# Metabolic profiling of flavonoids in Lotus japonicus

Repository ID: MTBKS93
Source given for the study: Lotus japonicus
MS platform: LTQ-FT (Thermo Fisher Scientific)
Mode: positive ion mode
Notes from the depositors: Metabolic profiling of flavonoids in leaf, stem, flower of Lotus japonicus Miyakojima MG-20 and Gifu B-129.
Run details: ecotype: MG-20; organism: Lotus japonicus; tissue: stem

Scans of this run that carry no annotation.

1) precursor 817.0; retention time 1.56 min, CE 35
439.9 100
441.8 48
437.9 39
440.9 16
345.9 14
533.9 12
242.0 11
439.0 10
343.9 9
347.9 7

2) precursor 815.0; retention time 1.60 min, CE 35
439.9 100
437.9 79
441.8 23
438.9 19
345.9 15
533.8 15
343.9 13
531.9 11
440.9 10
242.0 10

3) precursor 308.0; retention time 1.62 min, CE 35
279.9 100
243.9 80
265.8 56
201.9 27
245.0 20
174.9 13
280.9 12
266.9 10
208.9 9
208.0 6

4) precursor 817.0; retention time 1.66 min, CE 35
439.9 100
441.9 56
437.8 39
346.0 17
345.8 17
440.9 17
438.9 12
533.9 12
343.9 10
347.8 8

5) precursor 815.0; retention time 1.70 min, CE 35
439.9 100
437.9 81
441.8 22
345.9 19
438.9 13
533.9 13
343.9 12
531.9 9
242.0 8
440.7 8

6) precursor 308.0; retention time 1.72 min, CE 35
243.9 100
279.9 89
265.9 63
201.9 33
244.9 23
174.9 13
266.8 11
280.9 10
209.0 10
208.0 8

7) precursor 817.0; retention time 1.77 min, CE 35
439.9 100
441.8 56
437.9 34
440.8 19
345.9 15
533.9 14
343.9 9
347.8 8
439.0 7
438.8 7

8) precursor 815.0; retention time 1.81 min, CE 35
439.8 100
437.9 96
441.9 31
345.9 20
343.9 18
533.9 18
438.9 16
531.8 12
242.0 10
440.9 8

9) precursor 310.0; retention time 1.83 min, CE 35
280.0 100
244.0 94
265.8 63
201.9 31
245.0 27
280.9 13
174.9 11
209.0 11
208.0 8
266.9 7

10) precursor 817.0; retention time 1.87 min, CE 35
439.9 100
441.9 37
437.9 34
345.9 16
440.9 16
533.9 11
343.9 8
347.9 8
438.9 7
531.9 7

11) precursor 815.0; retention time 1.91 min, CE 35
439.9 100
437.9 67
441.9 18
345.9 16
533.9 12
343.8 12
438.9 12
241.9 11
531.9 10
440.9 7

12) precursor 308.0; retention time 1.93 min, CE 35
244.0 100
279.9 97
265.8 61
201.9 32
245.0 28
174.9 15
280.9 14
208.9 11
208.0 10
266.9 9

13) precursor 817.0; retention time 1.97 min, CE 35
439.8 100
441.9 52
437.9 38
440.9 24
345.9 20
533.9 15
343.8 11
241.9 10
438.8 10
535.9 9

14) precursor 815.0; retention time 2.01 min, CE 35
439.9 100
437.9 93
441.8 23
345.9 21
438.9 16
533.9 15
343.9 15
440.8 14
531.9 11
242.0 10

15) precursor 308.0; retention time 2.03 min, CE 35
279.9 100
243.9 82
265.8 63
201.9 32
245.0 24
174.9 14
209.0 12
280.9 11
207.9 8
266.8 8

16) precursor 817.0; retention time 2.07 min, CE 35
439.8 100
441.8 48
437.9 37
440.9 21
345.9 18
438.8 11
533.8 10
347.8 10
343.9 9
443.8 8

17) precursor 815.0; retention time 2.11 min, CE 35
439.9 100
437.9 90
441.9 19
345.9 17
343.9 15
533.9 12
438.9 11
440.9 11
531.9 11
241.9 9

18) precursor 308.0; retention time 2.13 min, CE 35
279.9 100
244.0 94
265.8 70
201.8 36
245.0 25
209.0 12
174.9 12
208.0 10
266.8 9
280.9 9

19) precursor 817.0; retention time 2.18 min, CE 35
439.9 100
441.9 50
437.9 33
440.9 19
345.9 19
533.9 15
343.7 10
438.9 10
343.9 10
347.9 9

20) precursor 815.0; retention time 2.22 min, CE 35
439.8 100
437.9 86
441.8 20
533.9 19
343.9 18
345.9 13
438.8 12
531.9 12
241.9 10
440.7 7

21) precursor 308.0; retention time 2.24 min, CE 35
244.0 100
279.9 100
265.9 54
201.9 29
245.0 20
280.9 12
174.9 10
209.0 10
266.9 9
208.0 8

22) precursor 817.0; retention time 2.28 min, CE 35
439.9 100
438.0 45
441.9 44
345.9 19
533.9 17
440.9 16
535.8 9
241.9 8
343.8 8
344.1 8

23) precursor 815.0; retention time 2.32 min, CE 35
439.9 100
437.9 87
441.9 21
438.9 19
345.9 17
343.9 15
533.9 15
531.9 12
440.9 10
241.9 10

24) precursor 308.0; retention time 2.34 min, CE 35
244.0 100
279.9 86
265.9 68
201.9 32
245.0 22
209.0 13
174.8 12
280.9 11
266.9 9
208.0 6

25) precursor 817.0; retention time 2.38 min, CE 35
439.8 100
437.8 47
441.9 43
345.9 19
440.8 19
533.9 15
343.9 8
443.9 7
242.0 7
438.8 7

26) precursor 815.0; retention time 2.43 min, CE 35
439.9 100
437.9 99
441.9 24
343.8 22
345.9 22
438.9 17
533.8 15
531.7 10
457.4 10
531.9 10

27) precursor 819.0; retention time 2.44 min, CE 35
439.9 100
441.9 99
443.8 22
438.0 19
440.9 19
345.9 18
535.8 16
347.9 12
442.8 11
459.5 11

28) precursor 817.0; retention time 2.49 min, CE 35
439.8 100
437.9 46
441.9 45
440.8 17
345.9 16
533.9 14
438.8 10
343.9 10
531.8 10
242.0 7

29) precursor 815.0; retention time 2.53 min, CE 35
439.9 100
437.9 68
441.9 23
343.9 16
345.9 16
533.9 15
438.9 15
440.9 10
242.0 10
531.7 9

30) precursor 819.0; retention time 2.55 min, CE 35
439.9 100
441.8 98
437.9 23
440.8 18
345.9 16
443.8 16
533.8 16
347.9 15
442.9 11
442.7 11

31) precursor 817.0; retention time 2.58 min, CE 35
439.9 100
441.9 51
437.9 36
345.9 26
440.8 23
533.9 12
241.9 10
535.9 10
439.0 9
457.4 9

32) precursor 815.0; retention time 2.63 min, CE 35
439.9 100
437.9 96
441.9 30
438.8 22
343.9 20
345.9 16
345.7 15
533.9 14
242.0 12
531.9 10

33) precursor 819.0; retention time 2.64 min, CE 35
439.8 100
441.9 95
440.8 26
437.9 24
443.9 23
347.8 22
345.9 17
442.9 14
343.9 13
533.9 11

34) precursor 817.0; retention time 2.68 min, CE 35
439.8 100
442.0 60
437.8 52
345.9 21
440.8 16
533.9 14
343.9 12
457.5 12
438.9 11
619.0 10

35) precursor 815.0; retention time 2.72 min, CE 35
439.9 100
437.8 88
441.9 21
343.9 18
438.8 16
345.9 14
531.8 11
533.9 11
241.9 10
532.0 7

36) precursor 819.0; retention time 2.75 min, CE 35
439.8 100
441.8 98
345.8 25
440.9 19
437.9 19
347.8 18
442.9 17
533.8 16
443.8 15
535.9 12

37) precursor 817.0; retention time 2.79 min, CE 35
439.9 100
441.8 44
437.9 44
345.9 18
533.9 17
440.9 15
241.9 10
344.0 10
439.0 9
347.8 8

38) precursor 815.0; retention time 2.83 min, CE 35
437.9 100
439.9 95
441.9 28
343.8 21
531.8 16
345.9 14
242.0 13
438.9 13
533.8 11
440.9 11

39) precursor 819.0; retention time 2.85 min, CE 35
439.9 100
441.8 92
443.9 26
347.8 20
437.9 19
440.9 18
443.7 17
345.8 17
443.0 13
533.8 12

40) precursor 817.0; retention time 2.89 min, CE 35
439.8 100
437.9 46
441.8 38
345.9 16
533.8 15
440.7 13
440.9 13
343.8 11
438.9 9
347.9 7

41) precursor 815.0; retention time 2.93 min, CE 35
439.8 100
437.8 85
441.9 24
345.9 20
343.8 18
533.8 15
438.9 15
440.8 15
242.0 11
457.7 9

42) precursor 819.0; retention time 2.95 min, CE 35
441.9 100
439.9 92
440.9 25
345.9 25
442.9 18
437.9 18
443.9 17
347.9 15
533.9 14
535.9 11

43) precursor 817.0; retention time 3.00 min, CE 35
439.9 100
441.9 46
437.9 41
440.9 25
345.9 18
533.9 14
343.8 10
348.0 10
439.0 9
242.0 7

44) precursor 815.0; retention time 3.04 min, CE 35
439.9 100
437.9 88
441.8 24
345.9 20
343.9 17
533.9 16
438.9 11
440.9 10
531.9 9
619.0 9

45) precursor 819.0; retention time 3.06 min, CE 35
439.9 100
441.7 75
441.9 72
440.9 23
437.9 21
347.8 16
443.8 14
535.9 13
346.0 13
345.8 13

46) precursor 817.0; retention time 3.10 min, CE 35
439.9 100
441.9 38
437.9 38
440.9 17
345.9 14
533.9 12
343.9 10
531.8 9
535.9 8
348.0 8

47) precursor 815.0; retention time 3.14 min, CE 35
439.9 100
437.9 67
441.9 27
343.9 16
438.9 15
534.0 14
345.9 14
242.0 11
531.7 10
532.0 8

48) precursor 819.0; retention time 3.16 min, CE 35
439.8 100
441.8 86
345.8 19
442.9 18
443.9 17
437.9 17
440.8 15
348.0 14
535.8 14
533.7 9

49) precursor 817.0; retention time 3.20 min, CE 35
439.9 100
441.9 49
437.9 36
345.9 20
440.9 18
533.9 13
438.9 9
241.9 8
343.9 8
457.4 7

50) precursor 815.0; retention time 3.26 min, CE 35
439.8 100
437.9 90
345.9 21
343.9 20
441.9 18
438.9 18
531.9 14
533.8 14
440.8 11
534.0 10

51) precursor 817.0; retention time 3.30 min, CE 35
439.9 100
437.9 49
441.9 48
440.9 20
345.9 19
533.8 13
534.0 13
241.9 12
343.9 10
438.8 8

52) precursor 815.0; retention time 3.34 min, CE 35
439.9 100
437.8 64
438.0 60
441.9 26
345.8 19
343.8 18
531.9 17
438.8 12
533.9 11
440.9 11

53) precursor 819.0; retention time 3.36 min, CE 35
439.8 100
441.9 94
440.8 25
437.9 22
443.9 20
347.9 18
345.8 17
442.9 16
533.8 11
343.8 11

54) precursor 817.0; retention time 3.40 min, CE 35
439.9 100
441.8 43
437.9 42
440.8 18
533.9 15
345.9 15
343.9 10
438.9 9
347.8 7
241.9 7

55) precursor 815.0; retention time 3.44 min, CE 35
439.9 100
437.9 74
441.8 23
343.9 15
345.9 14
533.9 13
439.0 12
438.8 11
531.9 10
440.8 8

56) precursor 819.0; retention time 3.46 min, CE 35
441.9 100
439.9 94
440.9 27
437.9 19
437.7 19
533.9 18
345.9 17
443.8 17
442.9 12
347.9 11

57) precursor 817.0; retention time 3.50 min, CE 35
439.9 100
437.9 41
441.8 34
345.9 21
440.9 18
533.9 13
347.9 10
438.9 10
241.9 8
344.0 7

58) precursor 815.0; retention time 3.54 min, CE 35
439.9 100
437.9 80
441.8 20
343.8 18
438.9 14
345.9 14
533.9 13
531.8 12
532.0 12
440.9 10

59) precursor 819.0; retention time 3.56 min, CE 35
439.9 100
441.8 82
440.8 27
443.8 25
345.9 19
442.7 15
442.9 14
437.9 11
244.0 10
347.9 9

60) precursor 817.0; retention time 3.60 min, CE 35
439.9 100
437.9 45
441.9 42
345.9 21
440.9 17
533.9 14
343.9 12
535.9 11
457.4 10
438.9 10
